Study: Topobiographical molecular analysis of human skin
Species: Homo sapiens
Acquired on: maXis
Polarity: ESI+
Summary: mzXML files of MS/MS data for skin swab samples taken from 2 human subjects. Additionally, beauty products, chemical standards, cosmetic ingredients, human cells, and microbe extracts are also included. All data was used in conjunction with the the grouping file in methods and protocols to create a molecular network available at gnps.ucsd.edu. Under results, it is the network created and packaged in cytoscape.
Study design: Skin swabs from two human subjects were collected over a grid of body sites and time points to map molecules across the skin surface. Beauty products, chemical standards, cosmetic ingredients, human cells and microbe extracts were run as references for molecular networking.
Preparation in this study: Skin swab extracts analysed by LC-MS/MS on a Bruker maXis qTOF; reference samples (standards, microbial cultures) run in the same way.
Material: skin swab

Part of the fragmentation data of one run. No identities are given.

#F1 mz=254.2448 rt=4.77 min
peakList <- data.frame(m_z = c(105.037, 121.099, 159.114, 163.074, 173.083, 215.117, 216.148, 217.163, 236.237, 254.246),
  intensity = c(7, 5, 4, 15, 5, 8, 4, 5, 7, 100))

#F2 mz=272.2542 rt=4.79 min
peakList <- data.frame(m_z = c(133.067, 210.953, 221.148, 224.236, 236.237, 239.160, 254.247, 255.249, 256.261, 272.256),
  intensity = c(5, 5, 5, 8, 17, 5, 100, 25, 6, 14))

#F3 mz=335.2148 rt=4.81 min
peakList <- data.frame(m_z = c(127.005, 149.057, 150.062, 271.078, 279.190, 315.163, 316.281, 333.170, 333.202, 335.218),
  intensity = c(2, 4, 3, 2, 2, 3, 4, 4, 12, 100))

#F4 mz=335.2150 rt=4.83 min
peakList <- data.frame(m_z = c(105.034, 149.059, 150.062, 242.130, 245.184, 261.183, 316.283, 326.229, 333.202, 335.219),
  intensity = c(9, 9, 11, 5, 5, 6, 11, 5, 12, 100))

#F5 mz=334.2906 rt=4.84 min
peakList <- data.frame(m_z = c(105.031, 109.097, 149.059, 150.065, 157.037, 233.224, 298.272, 316.284, 317.286, 334.293),
  intensity = c(18, 8, 54, 18, 5, 5, 12, 43, 9, 100))

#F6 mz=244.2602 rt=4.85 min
peakList <- data.frame(m_z = c(109.063, 151.112, 160.995, 187.109, 188.084, 189.110, 201.044, 223.083, 231.112, 244.263),
  intensity = c(4, 5, 5, 5, 4, 5, 5, 5, 5, 100))

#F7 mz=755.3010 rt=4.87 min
peakList <- data.frame(m_z = c(121.100, 131.088, 166.073, 193.102, 235.146, 365.132, 455.209, 751.354, 753.474, 755.310),
  intensity = c(7, 10, 8, 7, 9, 7, 8, 7, 9, 100))

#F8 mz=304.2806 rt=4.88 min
peakList <- data.frame(m_z = c(123.048, 191.106, 203.073, 238.246, 256.264, 268.261, 269.267, 286.274, 287.278, 304.284),
  intensity = c(2, 2, 2, 2, 5, 15, 3, 33, 3, 100))

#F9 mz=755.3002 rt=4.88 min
peakList <- data.frame(m_z = c(105.070, 195.115, 406.905, 417.233, 449.274, 453.282, 516.622, 738.442, 753.278, 755.309),
  intensity = c(11, 12, 7, 8, 8, 8, 7, 8, 10, 100))

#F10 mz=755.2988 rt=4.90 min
peakList <- data.frame(m_z = c(117.069, 123.115, 131.083, 165.065, 195.115, 295.117, 314.183, 395.177, 674.308, 753.473),
  intensity = c(59, 61, 100, 59, 77, 73, 56, 67, 58, 72))

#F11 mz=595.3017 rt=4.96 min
peakList <- data.frame(m_z = c(97.064, 119.090, 233.151, 245.140, 261.112, 337.103, 365.134, 562.339, 593.307, 595.309),
  intensity = c(12, 11, 8, 10, 8, 12, 7, 7, 16, 100))

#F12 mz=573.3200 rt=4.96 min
peakList <- data.frame(m_z = c(123.079, 227.130, 261.109, 263.127, 337.102, 365.133, 385.219, 521.353, 555.321, 557.315),
  intensity = c(17, 33, 43, 15, 100, 17, 20, 14, 29, 33))

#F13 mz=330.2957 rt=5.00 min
peakList <- data.frame(m_z = c(105.032, 109.103, 125.095, 149.059, 150.062, 155.105, 183.100, 277.215, 294.276, 295.228),
  intensity = c(42, 11, 15, 100, 15, 13, 15, 13, 21, 12))

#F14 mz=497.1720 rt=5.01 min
peakList <- data.frame(m_z = c(227.130, 261.106, 363.222, 378.342, 420.733, 445.334, 461.280, 463.303, 477.333, 497.179),
  intensity = c(10, 23, 13, 10, 10, 17, 10, 14, 10, 100))

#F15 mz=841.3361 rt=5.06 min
peakList <- data.frame(m_z = c(93.071, 129.070, 131.088, 144.089, 219.115, 279.174, 421.199, 700.317, 701.338, 841.345),
  intensity = c(8, 8, 8, 8, 11, 16, 8, 7, 9, 100))

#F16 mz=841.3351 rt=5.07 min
peakList <- data.frame(m_z = c(119.085, 128.061, 129.067, 131.086, 145.104, 183.118, 195.112, 221.132, 541.245, 841.344),
  intensity = c(8, 7, 7, 7, 7, 8, 8, 8, 10, 100))

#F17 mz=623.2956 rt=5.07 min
peakList <- data.frame(m_z = c(123.045, 279.240, 286.272, 299.187, 337.106, 365.131, 587.357, 621.324, 621.382, 623.303),
  intensity = c(9, 10, 12, 13, 15, 12, 11, 9, 12, 100))

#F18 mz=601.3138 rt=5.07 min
peakList <- data.frame(m_z = c(227.125, 261.109, 262.108, 291.191, 365.133, 365.192, 366.136, 583.308, 584.310, 599.327),
  intensity = c(28, 31, 14, 17, 100, 15, 29, 46, 20, 15))

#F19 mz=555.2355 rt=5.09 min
peakList <- data.frame(m_z = c(117.069, 129.068, 143.082, 173.131, 227.128, 360.207, 521.343, 539.349, 553.335, 555.240),
  intensity = c(16, 12, 6, 7, 12, 7, 8, 8, 7, 100))

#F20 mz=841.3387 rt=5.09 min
peakList <- data.frame(m_z = c(105.071, 107.048, 125.095, 131.086, 165.092, 199.111, 221.130, 279.173, 541.241, 841.345),
  intensity = c(8, 14, 9, 9, 11, 8, 10, 8, 8, 100))

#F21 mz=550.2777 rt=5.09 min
peakList <- data.frame(m_z = c(119.086, 131.087, 173.132, 233.152, 234.158, 245.138, 337.104, 473.236, 547.368, 548.365),
  intensity = c(15, 16, 47, 100, 13, 14, 14, 64, 22, 36))

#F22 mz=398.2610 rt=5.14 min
peakList <- data.frame(m_z = c(125.095, 175.111, 193.121, 197.133, 209.116, 264.267, 300.290, 301.292, 361.221, 398.266),
  intensity = c(14, 15, 29, 12, 13, 15, 100, 38, 14, 65))

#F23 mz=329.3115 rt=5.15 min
peakList <- data.frame(m_z = c(95.083, 105.033, 149.060, 183.090, 191.177, 268.262, 269.267, 273.187, 295.228, 329.314),
  intensity = c(13, 30, 75, 13, 14, 100, 13, 17, 15, 37))

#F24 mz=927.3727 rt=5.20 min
peakList <- data.frame(m_z = c(117.069, 167.082, 207.115, 305.190, 365.209, 553.275, 627.269, 923.004, 924.012, 927.383),
  intensity = c(12, 9, 10, 10, 9, 10, 10, 11, 16, 100))

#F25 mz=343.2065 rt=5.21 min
peakList <- data.frame(m_z = c(95.085, 105.034, 139.074, 163.076, 164.076, 189.108, 213.107, 308.298, 325.201, 341.270),
  intensity = c(6, 76, 5, 100, 27, 7, 6, 8, 7, 7))

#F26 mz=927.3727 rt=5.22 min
peakList <- data.frame(m_z = c(193.095, 207.114, 217.101, 247.146, 305.188, 567.258, 747.319, 923.017, 924.020, 927.381),
  intensity = c(8, 8, 9, 8, 11, 10, 8, 16, 11, 100))

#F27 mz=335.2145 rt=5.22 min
peakList <- data.frame(m_z = c(149.059, 150.061, 151.066, 151.102, 153.088, 291.192, 304.151, 319.202, 333.204, 335.218),
  intensity = c(16, 9, 6, 7, 7, 8, 6, 7, 27, 100))

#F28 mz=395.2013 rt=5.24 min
peakList <- data.frame(m_z = c(105.033, 111.043, 123.043, 127.073, 177.090, 178.094, 201.111, 273.169, 377.196, 393.261),
  intensity = c(39, 7, 7, 5, 100, 24, 17, 9, 11, 5))

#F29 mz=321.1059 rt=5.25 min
peakList <- data.frame(m_z = c(106.036, 145.102, 151.075, 169.103, 177.088, 203.105, 208.179, 259.168, 319.186, 321.109),
  intensity = c(4, 5, 4, 4, 5, 6, 4, 4, 5, 100))

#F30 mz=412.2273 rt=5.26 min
peakList <- data.frame(m_z = c(105.033, 105.067, 119.085, 123.046, 177.090, 178.092, 201.109, 273.171, 377.194, 379.253),
  intensity = c(19, 11, 36, 9, 100, 11, 14, 15, 11, 10))

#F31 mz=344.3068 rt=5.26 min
peakList <- data.frame(m_z = c(105.033, 106.037, 155.107, 163.076, 164.079, 219.215, 301.104, 308.295, 309.289, 323.073),
  intensity = c(64, 11, 8, 100, 16, 7, 8, 41, 9, 7))

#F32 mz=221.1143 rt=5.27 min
peakList <- data.frame(m_z = c(105.033, 106.034, 123.042, 163.074, 164.079, 171.088, 178.997, 179.108, 205.126, 215.024),
  intensity = c(100, 6, 11, 64, 13, 5, 5, 5, 5, 7))

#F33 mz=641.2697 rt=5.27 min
peakList <- data.frame(m_z = c(109.066, 129.069, 130.070, 131.089, 143.082, 199.148, 293.177, 337.104, 581.259, 641.276),
  intensity = c(5, 9, 6, 6, 5, 10, 7, 6, 6, 100))

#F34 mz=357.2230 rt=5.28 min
peakList <- data.frame(m_z = c(105.033, 111.043, 127.112, 129.071, 133.102, 146.078, 163.074, 230.107, 355.283, 357.226),
  intensity = c(55, 9, 23, 10, 9, 10, 100, 9, 12, 25))

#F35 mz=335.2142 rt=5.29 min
peakList <- data.frame(m_z = c(95.065, 105.032, 138.135, 149.060, 150.062, 221.113, 260.210, 275.102, 333.203, 335.217),
  intensity = c(6, 12, 7, 21, 18, 7, 7, 8, 8, 100))

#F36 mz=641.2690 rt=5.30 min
peakList <- data.frame(m_z = c(107.085, 129.071, 131.085, 143.087, 145.100, 199.147, 365.127, 639.324, 639.370, 641.276),
  intensity = c(7, 12, 9, 7, 8, 10, 6, 18, 12, 100))

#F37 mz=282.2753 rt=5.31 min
peakList <- data.frame(m_z = c(97.101, 185.082, 229.158, 243.103, 244.110, 252.266, 253.266, 264.268, 265.256, 282.278),
  intensity = c(2, 2, 2, 3, 2, 10, 3, 12, 2, 100))

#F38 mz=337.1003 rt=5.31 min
peakList <- data.frame(m_z = c(153.094, 182.085, 207.070, 224.148, 233.114, 235.003, 292.157, 335.176, 335.216, 337.104),
  intensity = c(4, 4, 5, 5, 4, 4, 4, 7, 39, 100))

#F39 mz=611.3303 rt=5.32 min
peakList <- data.frame(m_z = c(128.061, 227.126, 252.266, 282.279, 283.279, 300.288, 595.313, 609.326, 609.346, 611.335),
  intensity = c(15, 23, 21, 100, 18, 98, 19, 23, 30, 26))

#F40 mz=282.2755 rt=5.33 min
peakList <- data.frame(m_z = c(119.089, 123.117, 137.104, 165.128, 221.193, 252.268, 253.267, 264.265, 265.257, 282.278),
  intensity = c(6, 6, 5, 8, 6, 16, 6, 10, 10, 100))

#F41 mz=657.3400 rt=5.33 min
peakList <- data.frame(m_z = c(125.094, 227.128, 228.132, 397.224, 415.233, 451.230, 469.243, 621.331, 639.337, 640.349),
  intensity = c(28, 40, 24, 45, 54, 35, 100, 32, 30, 25))

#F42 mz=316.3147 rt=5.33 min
peakList <- data.frame(m_z = c(105.033, 106.035, 149.059, 150.063, 177.089, 245.226, 281.246),
  intensity = c(28, 7, 100, 6, 5, 3, 4))

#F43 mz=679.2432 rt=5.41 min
peakList <- data.frame(m_z = c(215.021, 223.135, 307.184, 337.104, 338.106, 365.135, 365.222, 366.138, 367.142, 677.405),
  intensity = c(4, 4, 5, 66, 16, 100, 5, 30, 7, 4))

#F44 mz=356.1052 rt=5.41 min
peakList <- data.frame(m_z = c(105.033, 137.095, 149.059, 200.205, 299.127, 307.129, 334.113, 354.080, 354.189, 356.109),
  intensity = c(19, 3, 100, 3, 4, 3, 3, 4, 3, 17))

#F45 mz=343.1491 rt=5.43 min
peakList <- data.frame(m_z = c(105.033, 106.039, 125.093, 149.061, 163.075, 164.077, 270.139, 289.214, 302.167, 341.204),
  intensity = c(49, 8, 5, 7, 100, 12, 6, 7, 5, 5))

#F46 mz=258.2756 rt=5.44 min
peakList <- data.frame(m_z = c(97.099, 121.098, 125.096, 163.073, 171.102, 189.110, 225.183, 240.267, 241.270, 258.279),
  intensity = c(1, 2, 3, 5, 2, 2, 1, 3, 2, 100))

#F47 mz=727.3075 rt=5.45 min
peakList <- data.frame(m_z = c(129.068, 183.116, 225.165, 243.131, 286.187, 337.102, 411.231, 412.234, 647.323, 727.314),
  intensity = c(7, 5, 10, 5, 7, 13, 9, 6, 5, 100))

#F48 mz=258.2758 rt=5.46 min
peakList <- data.frame(m_z = c(105.034, 117.091, 143.112, 163.074, 164.076, 171.101, 189.112, 225.181, 240.266, 258.279),
  intensity = c(1, 1, 2, 6, 1, 2, 2, 3, 4, 100))

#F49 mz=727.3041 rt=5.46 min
peakList <- data.frame(m_z = c(117.068, 125.096, 129.067, 131.085, 135.079, 155.085, 225.163, 302.302, 646.305, 725.389),
  intensity = c(38, 40, 37, 38, 35, 50, 100, 37, 54, 35))

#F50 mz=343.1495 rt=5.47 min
peakList <- data.frame(m_z = c(95.087, 105.034, 106.037, 135.049, 149.059, 163.075, 164.076, 171.101, 229.128, 237.111),
  intensity = c(4, 50, 7, 5, 5, 100, 12, 4, 5, 4))

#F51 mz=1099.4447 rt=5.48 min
peakList <- data.frame(m_z = c(157.102, 537.283, 739.327, 799.350, 800.358, 859.364, 919.401, 979.417, 1095.503, 1099.453),
  intensity = c(10, 13, 15, 11, 12, 20, 11, 13, 10, 100))

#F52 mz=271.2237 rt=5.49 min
peakList <- data.frame(m_z = c(105.034, 107.085, 121.105, 123.082, 125.092, 149.059, 193.195, 217.192, 218.199, 235.205),
  intensity = c(16, 16, 16, 18, 16, 100, 18, 34, 17, 27))

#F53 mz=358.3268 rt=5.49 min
peakList <- data.frame(m_z = c(105.033, 106.035, 149.055, 163.075, 164.078, 292.300, 322.308, 323.314, 340.320, 351.193),
  intensity = c(32, 3, 4, 100, 7, 4, 31, 7, 4, 3))

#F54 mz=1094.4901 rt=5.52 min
peakList <- data.frame(m_z = c(117.068, 125.095, 133.102, 248.154, 417.239, 619.284, 859.360, 957.420, 1017.446, 1094.504),
  intensity = c(18, 16, 23, 17, 20, 18, 20, 22, 33, 100))

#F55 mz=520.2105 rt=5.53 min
peakList <- data.frame(m_z = c(105.033, 149.059, 150.061, 163.076, 184.073, 193.085, 293.099, 337.127, 338.133, 501.325),
  intensity = c(48, 100, 12, 13, 16, 26, 53, 26, 12, 10))

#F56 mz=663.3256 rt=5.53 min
peakList <- data.frame(m_z = c(119.082, 209.117, 227.127, 337.101, 349.198, 398.229, 660.387, 661.370, 661.403, 663.335),
  intensity = c(6, 6, 9, 6, 9, 7, 6, 8, 8, 100))

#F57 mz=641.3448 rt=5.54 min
peakList <- data.frame(m_z = c(149.093, 227.127, 228.132, 397.219, 398.225, 415.233, 453.249, 454.254, 623.342, 624.346),
  intensity = c(20, 91, 26, 61, 29, 52, 77, 49, 100, 42))

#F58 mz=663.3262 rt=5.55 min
peakList <- data.frame(m_z = c(125.099, 153.088, 319.226, 337.106, 339.249, 349.197, 351.208, 392.470, 623.379, 663.333),
  intensity = c(12, 11, 11, 21, 10, 12, 16, 11, 10, 100))

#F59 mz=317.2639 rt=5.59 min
peakList <- data.frame(m_z = c(105.033, 106.034, 120.089, 149.059, 149.137, 150.065, 190.991, 275.109, 296.302, 297.297),
  intensity = c(41, 6, 7, 100, 6, 22, 7, 6, 9, 23))

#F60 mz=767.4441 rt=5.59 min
peakList <- data.frame(m_z = c(133.104, 145.028, 149.110, 371.884, 376.256, 455.254, 484.813, 494.793, 511.333, 516.270),
  intensity = c(84, 84, 87, 94, 90, 100, 90, 87, 90, 87))
